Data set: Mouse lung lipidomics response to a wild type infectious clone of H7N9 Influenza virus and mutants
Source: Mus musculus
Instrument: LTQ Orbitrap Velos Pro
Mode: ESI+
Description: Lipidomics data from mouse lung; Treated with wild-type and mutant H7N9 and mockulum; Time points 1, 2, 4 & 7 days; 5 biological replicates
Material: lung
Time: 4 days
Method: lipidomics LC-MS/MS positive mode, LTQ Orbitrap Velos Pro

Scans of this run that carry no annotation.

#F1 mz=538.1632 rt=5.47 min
301.0588 ... 100; 149.0448 ... 87; 299.0615 ... 76; 417.0349 ... 76; 283.0482 ... 75; 281.0511 ... 66; 300.0624 ... 32; 346.9741 ... 32; 282.0518 ... 26; 361.0260 ... 21; 151.0415 ... 19; 343.0147 ... 14; 344.9762 ... 13; 167.0557 ... 12

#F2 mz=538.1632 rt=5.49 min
521.1664 ... 100; 505.1103 ... 32; 520.5250 ... 11; 283.0258 ... 10; 281.0642 ... 7; 493.2540 ... 3; 282.1310 ... 3; 508.4619 ... 3; 519.5355 ... 3; 223.0218 ... 2

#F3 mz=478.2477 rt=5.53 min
415.2683 ... 100; 433.3602 ... 79; 461.3035 ... 77; 460.2886 ... 53; 397.1972 ... 34; 325.0883 ... 20; 401.1628 ... 18; 341.3798 ... 18; 357.2465 ... 18; 137.1149 ... 17; 348.2811 ... 16; 418.1271 ... 14; 321.3044 ... 14; 371.1784 ... 13

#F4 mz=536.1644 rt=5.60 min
299.0616 ... 100; 281.0509 ... 78; 149.0447 ... 56; 415.0363 ... 42; 344.9760 ... 22; 359.0284 ... 16; 221.0840 ... 15; 167.0553 ... 12; 341.0178 ... 12; 223.0633 ... 10; 326.9650 ... 7; 239.0947 ... 6; 147.0654 ... 4; 225.0426 ... 3

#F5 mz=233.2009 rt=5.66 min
215.0512 ... 100; 173.0508 ... 50; 201.1344 ... 24; 177.0799 ... 23; 137.0881 ... 20; 191.0707 ... 20; 175.1640 ... 19; 191.9844 ... 18; 151.0989 ... 15; 198.0506 ... 10; 187.1766 ... 10; 176.1508 ... 10; 215.9180 ... 8; 205.1249 ... 7

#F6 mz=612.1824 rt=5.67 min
357.0674 ... 100; 355.0697 ... 54; 356.0703 ... 34; 285.0095 ... 29; 221.0841 ... 28; 149.0449 ... 28; 287.0059 ... 17; 299.0618 ... 15; 402.9809 ... 15; 239.0946 ... 14; 283.0490 ... 13; 223.0806 ... 12; 286.0088 ... 11; 417.0361 ... 11

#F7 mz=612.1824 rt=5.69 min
357.0438 ... 100; 355.0572 ... 48; 356.0630 ... 42; 595.2520 ... 11; 579.2508 ... 10; 594.5156 ... 10; 549.4117 ... 8; 427.2771 ... 5; 371.1539 ... 5; 221.2001 ... 5; 223.1263 ... 5; 281.1039 ... 4; 567.4045 ... 4; 417.2007 ... 4

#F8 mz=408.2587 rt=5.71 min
363.1967 ... 100; 390.2696 ... 68; 391.1639 ... 65; 345.1894 ... 56; 278.2041 ... 16; 202.2237 ... 12; 99.0775 ... 11; 376.3330 ... 9; 372.0591 ... 9; 327.3223 ... 7; 276.0207 ... 7; 334.1818 ... 7; 157.0956 ... 6; 111.1026 ... 6

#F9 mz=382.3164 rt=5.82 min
250.1120 ... 100; 103.0754 ... 36; 182.0492 ... 12; 194.0481 ... 7; 232.1182 ... 6; 205.9761 ... 3; 128.8691 ... 3; 370.6737 ... 3; 233.2314 ... 3

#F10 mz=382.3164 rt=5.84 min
103.0421 ... 100; 175.1090 ... 54; 337.2457 ... 50; 364.1772 ... 27; 365.2312 ... 21; 319.2094 ... 21; 250.1089 ... 10; 284.0898 ... 5; 301.3175 ... 4; 238.1848 ... 4; 251.0373 ... 4; 322.2129 ... 3; 123.0370 ... 3; 336.2959 ... 3

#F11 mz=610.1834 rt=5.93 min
355.0697 ... 100; 285.0096 ... 31; 221.0841 ... 27; 299.0616 ... 17; 149.0448 ... 17; 281.0511 ... 14; 239.0948 ... 12; 400.9846 ... 11; 415.0364 ... 9; 425.3262 ... 7; 418.9947 ... 6; 344.9749 ... 5; 266.9989 ... 5; 167.0553 ... 2

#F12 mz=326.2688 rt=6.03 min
250.9677 ... 100; 308.3123 ... 40; 281.2429 ... 29; 309.2142 ... 24; 175.0363 ... 12; 263.2607 ... 10; 163.1855 ... 8; 223.2166 ... 7; 284.2798 ... 6; 267.3322 ... 5; 238.2090 ... 4; 294.3148 ... 4; 211.2181 ... 3; 282.1465 ... 3

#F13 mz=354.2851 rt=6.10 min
103.0504 ... 100; 175.0343 ... 69; 337.1719 ... 37; 336.1162 ... 14; 309.1845 ... 12; 266.9248 ... 10; 312.9702 ... 4; 295.1277 ... 3; 291.2243 ... 3

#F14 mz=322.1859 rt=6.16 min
277.0903 ... 100; 304.1137 ... 13; 290.2062 ... 12; 278.0886 ... 7; 275.8319 ... 7; 305.2599 ... 6; 203.1013 ... 3; 262.1236 ... 3

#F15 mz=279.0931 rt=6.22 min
205.0373 ... 100; 261.2220 ... 68; 148.9704 ... 26; 163.0717 ... 23; 219.2122 ... 9; 243.2310 ... 8; 135.1069 ... 7; 167.1122 ... 7; 251.2101 ... 5; 221.1717 ... 5; 223.2606 ... 5; 238.0209 ... 5; 137.1236 ... 4; 145.1745 ... 3

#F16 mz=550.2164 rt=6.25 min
221.0841 ... 100; 239.0947 ... 53; 225.0429 ... 51; 149.0448 ... 48; 299.0613 ... 32; 281.0511 ... 25; 184.0729 ... 21; 295.1030 ... 19; 369.1233 ... 13; 355.0710 ... 10; 104.1068 ... 8; 167.0554 ... 7; 147.0659 ... 5; 207.0314 ... 4

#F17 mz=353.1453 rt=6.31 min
335.2478 ... 100; 290.2350 ... 20; 312.1371 ... 19; 308.2607 ... 18; 279.2392 ... 18; 280.1701 ... 14; 317.3097 ... 14; 294.1147 ... 10; 336.1930 ... 10; 191.1812 ... 9; 299.2376 ... 8; 218.9116 ... 7; 310.8484 ... 7; 101.0552 ... 7

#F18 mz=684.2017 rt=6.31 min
359.0284 ... 100; 341.0178 ... 72; 355.0697 ... 57; 221.0842 ... 37; 429.0890 ... 31; 225.0431 ... 30; 149.0448 ... 28; 285.0102 ... 22; 239.0945 ... 21; 400.9832 ... 14; 281.0517 ... 14; 299.0609 ... 12; 167.0553 ... 8; 418.9935 ... 7

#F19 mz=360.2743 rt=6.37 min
301.1816 ... 100; 360.2703 ... 99; 283.1696 ... 55; 144.9488 ... 39; 85.0036 ... 32; 315.0520 ... 23; 181.1240 ... 20; 297.1572 ... 12; 199.1819 ... 12; 163.2089 ... 8; 342.1845 ... 7; 302.1280 ... 6; 343.2130 ... 5; 300.2532 ... 4

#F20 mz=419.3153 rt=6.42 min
275.0842 ... 100; 127.0481 ... 58; 293.2148 ... 32; 374.2418 ... 27; 356.1640 ... 23; 401.3620 ... 21; 149.0347 ... 19; 402.2067 ... 13; 274.2387 ... 9; 382.9794 ... 7; 387.2735 ... 4; 376.3727 ... 4; 279.3207 ... 4; 359.9521 ... 4

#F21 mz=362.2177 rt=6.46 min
247.1760 ... 100; 99.1207 ... 29; 345.2896 ... 28; 149.0486 ... 21; 265.1338 ... 11; 318.3033 ... 8; 346.2633 ... 7; 327.1873 ... 6; 305.1575 ... 5; 321.9233 ... 4; 321.1694 ... 4; 317.3340 ... 4; 331.2711 ... 4; 233.2633 ... 3

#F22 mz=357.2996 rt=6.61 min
245.1053 ... 100; 114.9995 ... 40; 312.0389 ... 36; 339.1307 ... 30; 132.9371 ... 29; 227.1613 ... 18; 315.9171 ... 18; 113.0799 ... 17; 340.1840 ... 14; 217.0700 ... 10; 296.9712 ... 10; 299.2806 ... 9; 269.0632 ... 8; 316.7237 ... 6

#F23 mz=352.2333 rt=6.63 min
279.1174 ... 100; 334.2783 ... 95; 289.2169 ... 76; 307.1724 ... 47; 335.2792 ... 43; 113.0846 ... 22; 97.1047 ... 20; 278.3290 ... 17; 99.1316 ... 16; 310.3128 ... 15; 123.1026 ... 13; 255.1090 ... 12; 111.0811 ... 11; 293.2646 ... 9

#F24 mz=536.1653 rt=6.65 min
299.0616 ... 100; 281.0510 ... 76; 149.0448 ... 58; 415.0364 ... 48; 344.9762 ... 23; 359.0281 ... 15; 221.0839 ... 13; 167.0553 ... 11; 223.0631 ... 10; 341.0179 ... 10; 326.9649 ... 7; 239.0946 ... 6; 147.0654 ... 5; 225.0429 ... 4

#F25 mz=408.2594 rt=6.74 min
363.1816 ... 100; 345.1405 ... 85; 390.2784 ... 74; 278.1586 ... 26; 122.9098 ... 25; 391.1339 ... 18; 99.1263 ... 17; 348.1864 ... 14; 113.0676 ... 11; 181.0590 ... 11; 115.0378 ... 9; 97.0862 ... 9; 295.1530 ... 9; 334.3005 ... 9

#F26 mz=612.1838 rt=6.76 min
357.0461 ... 100; 354.9896 ... 50; 356.1142 ... 34; 373.1404 ... 7; 594.5712 ... 7; 283.0814 ... 6; 281.0510 ... 6; 595.2955 ... 6; 567.3682 ... 5; 220.9964 ... 5; 593.8278 ... 5; 531.4219 ... 5; 579.2234 ... 4; 427.2772 ... 4

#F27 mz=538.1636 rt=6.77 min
417.0345 ... 100; 301.0587 ... 95; 299.0614 ... 84; 283.0482 ... 79; 149.0448 ... 65; 281.0508 ... 63; 300.0621 ... 38; 282.0513 ... 31; 151.0413 ... 24; 346.9743 ... 20; 361.0247 ... 20; 416.0363 ... 18; 343.0142 ... 16; 505.1054 ... 13

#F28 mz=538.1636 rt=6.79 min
521.1633 ... 100; 505.1513 ... 33; 281.1295 ... 11; 283.0540 ... 11; 520.0942 ... 6; 282.1000 ... 4; 504.3135 ... 4; 493.4138 ... 3

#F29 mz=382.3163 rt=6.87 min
103.0544 ... 100; 175.0761 ... 47; 337.3480 ... 39; 364.2926 ... 26; 319.3372 ... 9; 365.3463 ... 8; 324.1067 ... 3; 341.0059 ... 3; 119.0728 ... 3; 141.0881 ... 3

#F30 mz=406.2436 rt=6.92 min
388.2831 ... 100; 361.1211 ... 93; 343.2933 ... 92; 389.3205 ... 65; 276.2155 ... 56; 325.1587 ... 48; 364.8693 ... 17; 123.1626 ... 16; 157.1094 ... 15; 374.3370 ... 15; 141.1245 ... 12; 225.1425 ... 12; 327.2016 ... 11; 361.7241 ... 11

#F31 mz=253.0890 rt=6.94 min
235.1366 ... 100; 211.0138 ... 55; 217.2168 ... 28; 197.0372 ... 18; 207.1689 ... 16; 194.9850 ... 14; 193.1586 ... 10; 209.1408 ... 10; 175.1175 ... 10; 236.0534 ... 10; 135.1641 ... 5; 220.9840 ... 5; 169.0358 ... 5; 225.2215 ... 5

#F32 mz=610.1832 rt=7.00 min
355.0699 ... 100; 221.0842 ... 30; 285.0098 ... 29; 299.0618 ... 18; 149.0449 ... 17; 281.0510 ... 16; 400.9848 ... 13; 239.0947 ... 12; 415.0368 ... 9; 418.9956 ... 6; 425.3265 ... 6; 344.9764 ... 5; 266.9991 ... 5; 167.0555 ... 2

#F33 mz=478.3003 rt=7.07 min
461.1866 ... 100; 415.2930 ... 84; 433.2812 ... 73; 460.3685 ... 63; 168.9937 ... 23; 397.3439 ... 18; 371.2348 ... 18; 381.2770 ... 15; 419.4287 ... 15; 404.4274 ... 12; 434.3154 ... 11; 245.0970 ... 11; 348.2958 ... 9; 329.2776 ... 8

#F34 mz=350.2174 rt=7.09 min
332.2056 ... 100; 305.0504 ... 43; 276.1838 ... 34; 287.0756 ... 23; 318.1479 ... 17; 333.3240 ... 14; 220.2165 ... 13; 290.3016 ... 10; 305.8276 ... 9; 292.0706 ... 7; 274.1422 ... 7; 111.0506 ... 7; 335.2833 ... 7; 308.1381 ... 6

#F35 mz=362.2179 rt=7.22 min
344.1769 ... 100; 317.2192 ... 96; 299.2122 ... 72; 345.1575 ... 62; 232.1645 ... 59; 320.7650 ... 32; 281.0504 ... 26; 316.3748 ... 22; 99.0763 ... 18; 303.9694 ... 16; 288.2223 ... 16; 302.2836 ... 16; 168.9462 ... 16; 141.0171 ... 15

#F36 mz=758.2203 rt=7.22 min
299.0618 ... 100; 149.0448 ... 72; 281.0509 ... 63; 359.0273 ... 61; 221.0842 ... 52; 415.0363 ... 51; 341.0181 ... 48; 355.0690 ... 33; 225.0429 ... 31; 184.0732 ... 27; 285.0092 ... 19; 239.0934 ... 15; 344.9789 ... 14; 429.0909 ... 10

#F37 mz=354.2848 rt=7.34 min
103.0638 ... 100; 175.0518 ... 76; 337.3199 ... 38; 336.3971 ... 19; 309.2022 ... 5; 163.0952 ... 4; 267.0201 ... 4

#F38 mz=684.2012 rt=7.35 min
359.0283 ... 100; 341.0180 ... 67; 149.0447 ... 59; 221.0841 ... 48; 225.0427 ... 42; 285.0092 ... 39; 355.0693 ... 26; 299.0620 ... 20; 239.0943 ... 18; 400.9854 ... 18; 281.0510 ... 17; 167.0554 ... 11; 324.9864 ... 8; 418.9934 ... 7

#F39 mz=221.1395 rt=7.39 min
179.1476 ... 100; 161.0695 ... 58; 176.0342 ... 56; 203.1733 ... 53; 162.0103 ... 28; 175.1781 ... 9; 121.0776 ... 9; 151.1725 ... 9; 147.1208 ... 8; 149.1253 ... 7; 165.1077 ... 7; 204.0695 ... 6; 180.1748 ... 6; 196.2244 ... 5

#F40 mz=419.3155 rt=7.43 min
275.0537 ... 100; 127.1300 ... 58; 293.2268 ... 44; 401.2858 ... 36; 374.2120 ... 21; 402.2038 ... 19; 85.1216 ... 15; 356.2766 ... 12; 149.0448 ... 10; 265.2527 ... 9; 384.0688 ... 7; 345.3770 ... 6; 338.1604 ... 5; 359.1664 ... 5

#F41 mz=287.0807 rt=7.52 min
177.0555 ... 100; 270.1336 ... 29; 269.1367 ... 28; 227.1357 ... 20; 242.1107 ... 7; 245.1632 ... 7; 251.2812 ... 5; 229.0400 ... 5; 199.1573 ... 4; 223.0113 ... 4; 255.2062 ... 3; 124.9957 ... 3; 225.0929 ... 3; 173.1408 ... 3

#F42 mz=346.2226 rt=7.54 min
301.1650 ... 100; 328.2736 ... 82; 283.2006 ... 75; 329.2505 ... 73; 265.2496 ... 22; 113.0587 ... 22; 304.2503 ... 21; 288.1318 ... 19; 286.2096 ... 18; 303.2957 ... 16; 302.2051 ... 11; 284.6870 ... 11; 183.1163 ... 10; 125.0877 ... 10

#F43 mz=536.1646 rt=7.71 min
299.0617 ... 100; 281.0511 ... 77; 149.0448 ... 53; 415.0366 ... 45; 344.9763 ... 23; 359.0286 ... 15; 167.0552 ... 11; 221.0841 ... 11; 223.0633 ... 10; 341.0177 ... 9; 326.9659 ... 7; 239.0952 ... 5; 147.0655 ... 5; 225.0423 ... 4

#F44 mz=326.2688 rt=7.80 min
250.9250 ... 100; 308.2192 ... 50; 281.1605 ... 44; 309.1940 ... 14; 174.9960 ... 13; 263.2514 ... 11; 163.1287 ... 10; 284.1146 ... 8; 280.2223 ... 7; 253.1664 ... 7; 207.2042 ... 6; 290.2318 ... 5; 183.1957 ... 4; 291.1976 ... 4

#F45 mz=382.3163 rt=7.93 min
103.0199 ... 100; 175.0240 ... 65; 337.1195 ... 35; 364.3499 ... 30; 365.2997 ... 9; 322.1005 ... 5; 346.3734 ... 3; 301.1920 ... 3; 323.9420 ... 3; 338.1842 ... 3; 175.8243 ... 3; 324.9946 ... 3; 141.0159 ... 2; 327.0468 ... 2

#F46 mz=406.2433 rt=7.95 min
388.1867 ... 100; 361.2480 ... 84; 343.0994 ... 82; 325.1975 ... 75; 276.1843 ... 66; 389.2461 ... 52; 113.0625 ... 24; 374.1672 ... 22; 346.1204 ... 21; 371.1783 ... 21; 347.2069 ... 20; 187.1367 ... 20; 111.0864 ... 19; 225.1551 ... 18

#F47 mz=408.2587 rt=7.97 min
363.3164 ... 100; 390.3901 ... 85; 345.0911 ... 48; 278.2180 ... 23; 377.1211 ... 23; 99.0300 ... 17; 113.0484 ... 16; 391.4431 ... 13; 334.2789 ... 11; 311.2032 ... 10; 362.3927 ... 9; 329.3013 ... 8; 115.0420 ... 8; 327.0656 ... 8

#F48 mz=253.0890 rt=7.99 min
235.1756 ... 100; 211.0959 ... 28; 195.1125 ... 18; 197.1785 ... 15; 207.2110 ... 13; 221.2067 ... 10; 105.0629 ... 8; 123.1171 ... 5; 193.0132 ... 5; 168.9973 ... 4; 109.0653 ... 4; 177.0132 ... 4; 235.9735 ... 3; 210.2137 ... 3

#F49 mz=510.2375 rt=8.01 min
433.1535 ... 100; 387.1931 ... 74; 465.1796 ... 73; 331.1304 ... 55; 409.1175 ... 30; 377.0912 ... 29; 369.1825 ... 9; 184.0733 ... 3; 447.1695 ... 2; 313.1203 ... 2; 321.0287 ... 2

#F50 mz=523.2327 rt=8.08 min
465.3659 ... 100; 505.4223 ... 71; 504.5330 ... 44; 515.1247 ... 32; 478.0962 ... 19; 462.6727 ... 17; 507.0026 ... 16; 477.2511 ... 16; 460.4721 ... 16; 463.3502 ... 14; 195.0500 ... 13; 461.2336 ... 12; 421.0079 ... 12; 293.2527 ... 11

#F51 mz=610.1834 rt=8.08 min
355.0694 ... 100; 285.0093 ... 30; 221.0840 ... 28; 299.0614 ... 20; 149.0447 ... 16; 281.0509 ... 15; 239.0947 ... 12; 400.9847 ... 10; 415.0364 ... 9; 418.9947 ... 6; 266.9987 ... 5; 425.3250 ... 5; 344.9754 ... 5; 167.0551 ... 3

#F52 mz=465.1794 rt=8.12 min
433.1207 ... 100; 387.1276 ... 63; 409.0644 ... 30; 259.0287 ... 5; 448.1304 ... 5; 447.3211 ... 4; 434.1353 ... 4; 331.0760 ... 3; 420.2297 ... 2

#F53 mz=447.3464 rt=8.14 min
391.0573 ... 100; 431.0633 ... 18; 289.0739 ... 18; 141.1069 ... 14; 392.0053 ... 8; 307.0696 ... 6; 99.1034 ... 4; 430.1554 ... 4; 429.2237 ... 3; 402.2605 ... 2; 311.2917 ... 2

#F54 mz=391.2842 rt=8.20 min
279.0948 ... 100; 148.9237 ... 87; 113.0428 ... 31; 260.9838 ... 23; 166.9438 ... 18; 71.0962 ... 11; 373.3440 ... 8; 331.2332 ... 3

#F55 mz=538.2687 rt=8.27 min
301.0591 ... 100; 149.0449 ... 90; 417.0345 ... 85; 299.0618 ... 77; 283.0485 ... 69; 281.0514 ... 63; 300.0623 ... 40; 282.0516 ... 34; 346.9743 ... 31; 151.0417 ... 21; 361.0262 ... 17; 416.0359 ... 16; 167.0555 ... 16; 221.0830 ... 15

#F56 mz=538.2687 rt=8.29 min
521.0618 ... 100; 505.0734 ... 31; 465.2774 ... 18; 282.9842 ... 9; 281.0818 ... 5; 282.0072 ... 5; 519.7668 ... 3; 493.2779 ... 3; 475.3331 ... 2

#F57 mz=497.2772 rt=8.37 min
419.2205 ... 100; 479.2547 ... 86; 441.1397 ... 69; 111.0256 ... 62; 465.1367 ... 60; 401.1639 ... 36; 447.1458 ... 21; 452.0833 ... 20; 440.1135 ... 16; 437.3743 ... 15; 196.9926 ... 15; 452.7213 ... 13; 488.8699 ... 11; 434.2376 ... 7

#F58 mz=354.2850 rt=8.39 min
103.0746 ... 100; 175.0427 ... 73; 337.2346 ... 37; 336.3286 ... 8; 309.2638 ... 7; 266.9538 ... 5; 319.2137 ... 3; 291.1910 ... 2

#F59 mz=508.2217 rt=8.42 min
463.1839 ... 100; 490.2045 ... 20; 121.9672 ... 19; 445.2052 ... 13; 465.2401 ... 7; 421.2306 ... 6; 491.2801 ... 5; 448.1704 ... 3; 378.3697 ... 3; 122.9178 ... 3; 347.3423 ... 3; 464.4143 ... 2; 303.2999 ... 2; 472.4385 ... 2

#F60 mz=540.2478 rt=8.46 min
495.1905 ... 100; 439.1282 ... 58; 369.1830 ... 32; 313.1201 ... 13; 195.0416 ... 5; 181.0259 ... 5; 283.1096 ... 4; 179.0468 ... 3; 209.0574 ... 2; 383.0655 ... 2

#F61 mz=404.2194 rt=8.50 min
359.1790 ... 100; 341.1615 ... 97; 386.2035 ... 52; 387.2695 ... 40; 325.1552 ... 35; 323.1954 ... 24; 274.1898 ... 10; 202.2261 ... 10; 301.2642 ... 10; 263.1484 ... 10; 169.0524 ... 9; 191.1316 ... 8; 123.0299 ... 8; 151.0106 ... 8

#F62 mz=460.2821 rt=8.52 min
415.1747 ... 100; 397.2618 ... 38; 442.2252 ... 17; 443.2986 ... 15; 387.2280 ... 13; 400.1178 ... 13; 418.7774 ... 8; 379.2554 ... 8; 339.1659 ... 5; 355.2323 ... 5; 369.3146 ... 5; 342.8521 ... 5; 424.1037 ... 5; 402.2701 ... 4

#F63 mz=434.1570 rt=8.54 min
389.1683 ... 100; 388.1723 ... 21; 378.0298 ... 10; 377.0842 ... 9; 320.9462 ... 8; 390.3160 ... 7; 322.9652 ... 6; 416.3526 ... 6; 371.1813 ... 4; 324.8774 ... 3; 279.1228 ... 3; 280.1236 ... 2; 321.9609 ... 2; 353.1907 ... 2

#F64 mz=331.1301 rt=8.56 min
275.0668 ... 100; 174.9782 ... 59; 231.0354 ... 36; 252.9701 ... 25; 255.0642 ... 18; 271.2172 ... 17; 313.2667 ... 11; 83.0393 ... 9; 286.1401 ... 6; 181.0324 ... 5; 276.1528 ... 5; 176.9924 ... 5; 227.0363 ... 4; 314.1560 ... 3

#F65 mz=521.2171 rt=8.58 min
503.3476 ... 100; 476.1372 ... 20; 485.4402 ... 19; 463.4646 ... 18; 465.2447 ... 17; 462.0921 ... 14; 467.7393 ... 14; 474.7878 ... 13; 502.1875 ... 13; 458.2386 ... 12; 281.0928 ... 11; 419.2732 ... 10; 440.2756 ... 10; 504.4694 ... 10

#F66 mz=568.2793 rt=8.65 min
495.1561 ... 100; 550.3791 ... 20; 523.2532 ... 14; 505.5693 ... 10; 487.3436 ... 4; 510.3822 ... 4; 495.9849 ... 2; 284.2320 ... 2; 508.3056 ... 2; 123.0505 ... 2; 465.2984 ... 2; 427.3177 ... 2

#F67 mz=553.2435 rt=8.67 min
536.2581 ... 100; 495.1768 ... 80; 535.3536 ... 51; 370.0992 ... 21; 372.0551 ... 21; 445.8362 ... 18; 369.1978 ... 17; 508.4345 ... 13; 465.2847 ... 13; 297.1387 ... 13; 481.5705 ... 12; 371.0345 ... 12; 493.2953 ... 11; 455.2816 ... 10

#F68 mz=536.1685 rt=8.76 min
299.0619 ... 100; 281.0512 ... 85; 149.0449 ... 56; 415.0365 ... 47; 344.9764 ... 21; 359.0287 ... 15; 167.0553 ... 13; 221.0843 ... 12; 341.0175 ... 10; 223.0632 ... 9; 326.9658 ... 7; 239.0948 ... 6; 147.0656 ... 5; 184.0733 ... 5

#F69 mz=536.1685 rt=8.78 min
519.1052 ... 100; 503.1168 ... 38; 281.0194 ... 23; 519.7158 ... 3

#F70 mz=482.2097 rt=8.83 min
464.2726 ... 100; 465.2501 ... 87; 437.0976 ... 44; 419.2865 ... 41; 123.0510 ... 12; 422.2132 ... 11; 438.0591 ... 10; 447.2552 ... 10; 383.3122 ... 9; 281.3137 ... 8; 155.0064 ... 8; 352.3293 ... 8; 424.3846 ... 7; 361.0965 ... 7

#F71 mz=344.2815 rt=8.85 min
285.1822 ... 100; 299.1343 ... 42; 326.2460 ... 21; 281.2533 ... 20; 327.2376 ... 19; 85.0840 ... 17; 286.0851 ... 16; 183.2064 ... 7; 302.8461 ... 7; 303.9121 ... 7; 300.1793 ... 6; 225.1671 ... 5; 283.9745 ... 4; 302.0887 ... 3

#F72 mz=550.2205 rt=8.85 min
221.0841 ... 100; 225.0426 ... 66; 149.0448 ... 65; 239.0944 ... 48; 299.0614 ... 33; 281.0510 ... 27; 167.0552 ... 11; 295.1031 ... 10; 207.0316 ... 5; 209.0100 ... 5; 123.0797 ... 4; 285.0083 ... 4; 355.0664 ... 4; 451.8159 ... 3

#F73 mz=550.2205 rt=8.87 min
533.1144 ... 100; 220.9883 ... 32; 369.0694 ... 30; 295.1606 ... 20; 443.0262 ... 18; 531.9142 ... 7; 487.3226 ... 3; 505.2248 ... 3

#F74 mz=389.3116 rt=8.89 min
333.1383 ... 100; 332.1260 ... 27; 330.2251 ... 25; 312.1904 ... 15; 329.2366 ... 11; 145.0366 ... 9; 344.1953 ... 7; 85.0382 ... 7; 371.2637 ... 7; 333.8287 ... 7; 146.0531 ... 6; 331.1408 ... 5; 326.3436 ... 4; 209.1886 ... 4

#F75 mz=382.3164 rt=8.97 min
103.0269 ... 100; 175.0237 ... 51; 337.1825 ... 29; 364.3069 ... 20; 365.2836 ... 12; 346.3951 ... 4; 366.3250 ... 3; 337.9697 ... 3; 319.2976 ... 3; 322.0623 ... 3; 354.2451 ... 3; 368.4481 ... 3; 323.2130 ... 2

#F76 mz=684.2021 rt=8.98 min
359.0284 ... 100; 341.0175 ... 68; 355.0694 ... 60; 429.0881 ... 36; 149.0448 ... 34; 221.0841 ... 34; 225.0424 ... 25; 239.0947 ... 20; 285.0095 ... 18; 299.0622 ... 14; 281.0512 ... 13; 400.9836 ... 12; 167.0553 ... 8; 475.0030 ... 5

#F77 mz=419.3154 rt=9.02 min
245.0936 ... 100; 149.0232 ... 62; 189.0311 ... 22; 301.1561 ... 20; 100.9479 ... 7; 196.1431 ... 7; 260.9185 ... 6; 111.1177 ... 6; 116.0856 ... 6

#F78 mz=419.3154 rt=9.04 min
275.1016 ... 100; 127.0697 ... 57; 301.1790 ... 38; 293.2305 ... 36; 401.1457 ... 24; 402.2347 ... 11; 148.9242 ... 10; 245.1113 ... 10; 374.7088 ... 8; 356.2283 ... 7; 363.2903 ... 7; 377.1979 ... 7; 330.2984 ... 3; 196.1699 ... 3

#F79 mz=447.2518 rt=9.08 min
431.0061 ... 100; 289.0636 ... 82; 141.0095 ... 60; 307.1311 ... 25; 429.2321 ... 16; 99.0928 ... 13; 402.2519 ... 9; 311.1487 ... 8; 384.2057 ... 6; 148.9105 ... 5; 273.2649 ... 4; 389.0338 ... 4; 447.2498 ... 4; 431.8452 ... 4

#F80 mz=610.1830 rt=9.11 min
355.0695 ... 100; 285.0095 ... 38; 221.0839 ... 34; 299.0615 ... 22; 149.0447 ... 20; 281.0512 ... 16; 239.0944 ... 15; 400.9843 ... 14; 415.0360 ... 10; 418.9949 ... 8; 481.1732 ... 7; 344.9760 ... 6; 266.9986 ... 6; 425.3245 ... 5

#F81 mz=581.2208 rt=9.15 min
194.9449 ... 100; 536.2867 ... 15; 563.3405 ... 12; 452.2353 ... 9; 535.6224 ... 9; 545.5250 ... 7; 521.4370 ... 4; 525.1158 ... 4; 523.5000 ... 3; 469.4475 ... 3; 451.4183 ... 3; 233.2079 ... 3; 337.3332 ... 2; 392.2261 ... 2

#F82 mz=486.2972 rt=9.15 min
100.1121 ... 100; 331.1310 ... 13; 387.1949 ... 3

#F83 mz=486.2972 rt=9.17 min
387.1585 ... 100; 423.3169 ... 49; 441.3551 ... 47; 468.3800 ... 23; 387.9628 ... 8; 363.1854 ... 7; 469.5389 ... 6; 405.2705 ... 6; 440.0818 ... 6; 349.2870 ... 5; 383.2590 ... 5; 381.4558 ... 5; 399.2410 ... 5; 442.6749 ... 4

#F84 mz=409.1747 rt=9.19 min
391.2993 ... 100; 364.3600 ... 43; 363.3818 ... 22; 353.1788 ... 14; 251.1359 ... 14; 295.1689 ... 11; 123.1140 ... 11; 349.2390 ... 10; 351.0767 ... 10; 157.1043 ... 9; 373.2054 ... 8; 321.1701 ... 8; 365.1460 ... 7; 346.2039 ... 7

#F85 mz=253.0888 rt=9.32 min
235.1265 ... 100; 211.0199 ... 27; 217.1047 ... 26; 195.0719 ... 23; 197.1207 ... 12; 207.1833 ... 11; 169.0371 ... 9; 193.2223 ... 9; 183.1178 ... 5; 125.1564 ... 5; 121.1248 ... 5; 236.1633 ... 5; 151.0421 ... 4; 127.0038 ... 4

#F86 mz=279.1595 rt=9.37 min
205.0267 ... 100; 261.1812 ... 64; 243.1965 ... 34; 149.0840 ... 21; 209.1645 ... 20; 223.1590 ... 19; 137.0566 ... 18; 123.0715 ... 18; 151.1467 ... 18; 195.1130 ... 16; 165.1426 ... 11; 181.1696 ... 11; 109.1303 ... 9; 177.1677 ... 8

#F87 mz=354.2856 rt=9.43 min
103.0440 ... 100; 175.0558 ... 67; 337.2224 ... 38; 336.2522 ... 14; 309.2129 ... 12; 267.0299 ... 8; 319.1738 ... 2; 255.2070 ... 2; 291.2127 ... 2

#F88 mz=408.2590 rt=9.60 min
363.2229 ... 100; 390.2592 ... 67; 345.2495 ... 36; 278.2796 ... 17; 123.0686 ... 17; 115.0605 ... 14; 391.3376 ... 13; 99.1242 ... 12; 111.1193 ... 11; 157.1179 ... 11; 131.0042 ... 10; 97.0813 ... 10; 408.2541 ... 10; 348.2955 ... 9

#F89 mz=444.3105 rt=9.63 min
399.2440 ... 100; 381.2996 ... 60; 427.4011 ... 33; 426.3477 ... 28; 444.3127 ... 11; 400.1348 ... 9; 363.1879 ... 9; 384.4202 ... 8; 223.2459 ... 7; 409.3587 ... 7; 321.3000 ... 7; 325.2832 ... 7; 123.1540 ... 6; 161.1171 ... 6

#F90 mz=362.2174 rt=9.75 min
247.0617 ... 100; 345.1938 ... 29; 265.0836 ... 26; 148.9928 ... 19; 346.2509 ... 11; 318.3059 ... 8; 331.2971 ... 7; 327.8965 ... 6; 302.9684 ... 5; 282.2375 ... 5; 147.0893 ... 5; 300.1967 ... 4; 195.1316 ... 4; 233.2280 ... 3

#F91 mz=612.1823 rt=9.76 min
357.0676 ... 100; 355.0695 ... 59; 221.0839 ... 34; 356.0706 ... 34; 285.0095 ... 25; 149.0447 ... 23; 287.0064 ... 22; 299.0622 ... 17; 301.0584 ... 16; 402.9821 ... 16; 417.0349 ... 15; 283.0487 ... 13; 281.0518 ... 12; 239.0944 ... 11
